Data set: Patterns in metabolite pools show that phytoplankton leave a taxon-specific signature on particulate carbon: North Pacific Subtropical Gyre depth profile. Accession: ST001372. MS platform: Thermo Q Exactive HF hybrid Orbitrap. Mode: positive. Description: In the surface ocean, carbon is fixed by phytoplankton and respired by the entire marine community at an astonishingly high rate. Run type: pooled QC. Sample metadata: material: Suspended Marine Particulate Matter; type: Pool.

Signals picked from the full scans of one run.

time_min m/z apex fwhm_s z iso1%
10.55 336.275 5.9e4 8 - -
10.55 372.136 4.7e4 3 - -
10.59 380.337 5.9e4 4 - -
10.61 321.243 7.2e5 3 1 19
10.63 136.062 3.9e5 1 - -
10.63 95.050 1.2e5 57 - -
10.63 141.047 1.1e5 1 - -
10.63 127.039 1.1e5 1 - -
10.64 188.564 8.1e4 20 - -
10.64 344.158 6.1e4 7 - -
10.65 199.988 6.1e5 5 - -
10.66 163.075 4.2e5 7 1 10
10.66 105.034 6.7e4 7 - -
10.67 349.162 6.2e5 7 1 22
10.67 365.136 3.0e5 7 1 23
10.67 388.212 1.8e5 7 1 23
10.67 360.181 1.6e5 7 1 23
10.68 343.154 2.9e5 7 - -
10.68 348.162 5.1e4 7 - -
10.68 279.159 6.2e5 5 1 14
10.68 127.039 1.4e5 1 - -
10.68 141.047 1.3e5 2 - -
10.70 430.889 5.7e4 3 - -
10.71 156.991 1.2e5 5 - -
10.71 730.495 5.4e4 5 1 38
10.73 277.180 6.0e4 4 - -
10.74 336.311 7.6e4 3 1 21
10.74 341.266 6.7e4 3 - -
10.75 199.988 5.3e5 3 - -
10.75 319.284 5.8e4 3 1 21
10.77 275.258 4.9e4 3 - -
10.78 156.991 1.2e5 12 - -
10.81 199.988 5.5e5 2 - -
10.81 147.031 7.8e4 352 - -
10.83 141.047 6.6e4 2 - -
10.83 115.059 5.0e4 15 - -
10.86 199.988 5.5e5 2 - -
10.87 389.112 4.7e4 3 - -
10.88 199.988 5.2e5 2 - -
10.92 526.432 4.6e4 4 - -
10.93 256.264 5.0e4 4 - -
10.93 190.050 1.8e5 4 1 10
10.93 219.174 1.1e5 2 - -
10.93 233.190 8.6e4 1 - -
10.94 149.023 5.4e5 4 1 7
10.94 91.055 2.3e5 3 1 9
10.95 358.201 2.6e5 3 1 21
10.95 335.125 1.8e5 3 1 19
10.95 319.152 1.7e5 3 1 23
10.95 482.406 9.8e4 4 1 28
10.95 443.335 8.1e4 4 1 27
10.95 205.086 6.2e4 3 - -
10.95 438.379 2.1e5 4 1 25
10.98 199.988 5.6e5 6 - -
10.98 394.353 3.3e5 4 1 22
10.98 377.326 9.3e4 4 1 26
10.98 399.308 7.7e4 4 1 25
10.99 788.537 5.3e4 4 1 40
10.99 350.327 1.5e5 4 1 22
10.99 355.282 1.2e5 3 1 22
11.00 156.991 1.3e5 3 - -
11.00 132.035 6.0e4 222 - -
11.02 199.988 5.2e5 2 - -
11.02 519.220 9.0e4 5 1 24
11.04 554.257 4.8e4 5 1 27
11.11 196.550 4.7e4 17 - -
11.12 156.991 1.2e5 8 - -
11.13 143.061 2.6e5 348 1 5
11.14 140.011 9.1e4 456 - -
11.19 194.118 4.8e5 753 - -
11.20 349.274 6.8e4 3 1 15
11.22 115.059 4.9e4 8 - -
11.22 299.258 6.9e4 8 1 24
11.26 156.991 1.2e5 44 - -
11.30 496.421 9.9e4 4 - -
11.30 199.988 4.6e5 3 - -
11.31 452.395 2.5e5 4 1 26
11.32 457.350 9.5e4 4 1 28
11.32 435.368 5.6e4 3 1 23
11.35 408.369 2.5e5 4 1 24
11.35 391.342 7.6e4 4 1 27
11.35 413.324 7.6e4 4 1 20
11.38 364.342 8.1e4 4 1 20
11.38 369.298 5.6e4 4 1 26
11.39 199.988 4.5e5 6 - -
11.41 136.062 4.3e5 1 - -
11.41 127.039 1.1e5 1 - -
11.41 231.116 6.0e4 1 - -
11.41 115.059 5.4e4 10 - -
11.41 123.046 1.6e5 75 - -
11.49 554.427 5.0e4 10 1 30
11.54 510.401 5.1e4 11 1 26
11.60 466.374 5.9e4 10 1 33
11.67 199.988 4.3e5 6 - -
11.67 422.348 5.7e4 10 1 26
11.67 115.060 4.6e4 8 - -
11.68 95.050 9.5e4 60 - -
11.68 127.039 4.8e4 1 - -
11.69 256.264 1.3e5 3 1 18
11.70 209.077 5.0e4 58 - -
11.70 317.314 7.0e4 3 1 20
11.71 284.295 5.4e4 3 - -
11.73 115.059 5.3e4 10 - -
11.73 378.322 4.7e4 10 1 22
11.74 216.096 4.7e4 47 - -
11.75 188.564 7.3e4 53 - -
11.78 199.988 4.3e5 54 - -
11.78 130.522 1.2e5 308 - -
11.78 284.331 6.4e4 4 1 25
11.78 196.550 4.7e4 19 - -
11.80 480.158 5.3e4 3 1 38
11.80 463.131 4.8e4 2 - -
11.80 504.311 9.0e4 6 1 30
11.81 476.280 2.1e5 6 1 25
11.81 441.242 1.9e5 6 1 24
11.81 459.253 8.3e4 6 1 29
11.81 481.235 7.5e4 4 1 26
11.87 115.059 5.6e4 8 - -
11.89 156.991 9.8e4 6 - -
11.89 519.370 6.0e4 4 2 57
11.90 409.314 4.0e5 3 1 27
11.90 425.288 3.6e5 3 1 23
11.90 420.332 2.1e5 3 1 23
11.90 403.306 1.0e5 3 1 24
11.90 171.138 9.5e4 3 - -
11.90 212.986 7.0e4 374 - -
11.91 115.060 5.0e4 11 - -
11.91 108.023 4.7e4 285 - -
11.96 270.316 5.8e4 4 - -
12.00 156.991 9.3e4 4 - -
12.01 115.060 5.0e4 5 - -
12.06 115.060 4.8e4 6 - -
12.08 548.390 1.0e5 5 2 57
12.11 115.059 5.0e4 7 - -
12.12 604.385 1.2e5 6 1 35
12.12 156.991 9.2e4 8 - -
12.13 593.367 1.3e5 5 1 36
12.13 609.340 8.3e4 5 1 39
12.16 115.060 4.9e4 9 - -
12.20 131.035 1.6e5 378 - -
12.22 115.060 5.7e4 10 - -
12.25 577.412 1.0e5 5 2 67
12.28 271.275 2.9e5 3 1 18
12.32 129.536 9.0e4 311 - -
12.38 284.295 7.8e4 4 1 26
12.39 115.060 5.3e4 13 - -
12.40 606.433 1.4e5 4 2 57
12.41 156.991 8.1e4 2 - -
12.43 130.035 1.3e5 327 - -
12.45 115.060 6.0e4 11 - -
12.46 156.991 8.6e4 5 - -
12.54 156.991 7.9e4 3 - -
12.54 635.453 1.2e5 5 2 74
12.56 554.177 7.9e4 3 1 38
12.59 115.059 5.5e4 8 - -
12.65 156.991 8.2e4 7 - -
12.68 665.478 4.7e4 5 - -
12.69 199.988 3.3e5 89 - -
12.69 664.474 1.2e5 5 2 83
12.70 115.059 6.0e4 5 - -
12.71 123.046 1.0e5 48 - -
12.73 384.348 1.9e5 3 1 22
12.73 338.342 9.4e4 3 1 22
12.77 156.991 7.7e4 2 - -
12.78 115.059 5.8e4 16 - -
12.83 693.495 1.3e5 4 2 73
12.85 156.991 7.6e4 5 - -
12.92 156.991 7.3e4 4 - -
12.94 722.516 1.1e5 5 2 82
12.95 115.060 6.6e4 16 - -
12.95 371.316 6.5e4 3 1 27
12.96 216.096 5.6e4 38 - -
13.01 156.991 7.1e4 2 - -
13.02 94.546 1.8e5 445 - -
13.02 94.547 1.2e5 434 - -
13.03 95.044 2.2e5 458 - -
13.03 192.062 1.3e5 477 - -
13.06 751.537 1.3e5 5 2 73
13.06 115.059 6.4e4 11 - -
13.10 338.342 6.8e5 3 1 20
13.10 156.991 8.1e4 5 - -
13.14 115.060 5.8e4 16 - -
13.17 628.195 7.9e4 3 1 54
13.18 780.558 1.0e5 4 2 91
13.22 115.060 5.4e4 11 - -
13.27 156.991 6.9e4 7 - -
13.27 809.579 8.8e4 5 2 96
13.35 115.060 5.4e4 9 - -
13.38 205.017 2.3e5 322 1 8
13.38 838.600 8.1e4 4 2 89
13.48 867.621 6.2e4 4 2 89
13.52 156.991 6.7e4 19 - -
13.54 123.046 7.3e4 16 - -
13.60 435.411 2.0e5 3 1 31
13.70 702.214 6.5e4 3 1 59
13.78 156.991 5.5e4 2 - -
13.80 123.046 6.3e4 50 - -
13.83 156.991 5.5e4 9 - -
13.90 447.347 1.3e5 179 1 30
13.90 531.409 9.3e4 3 1 34
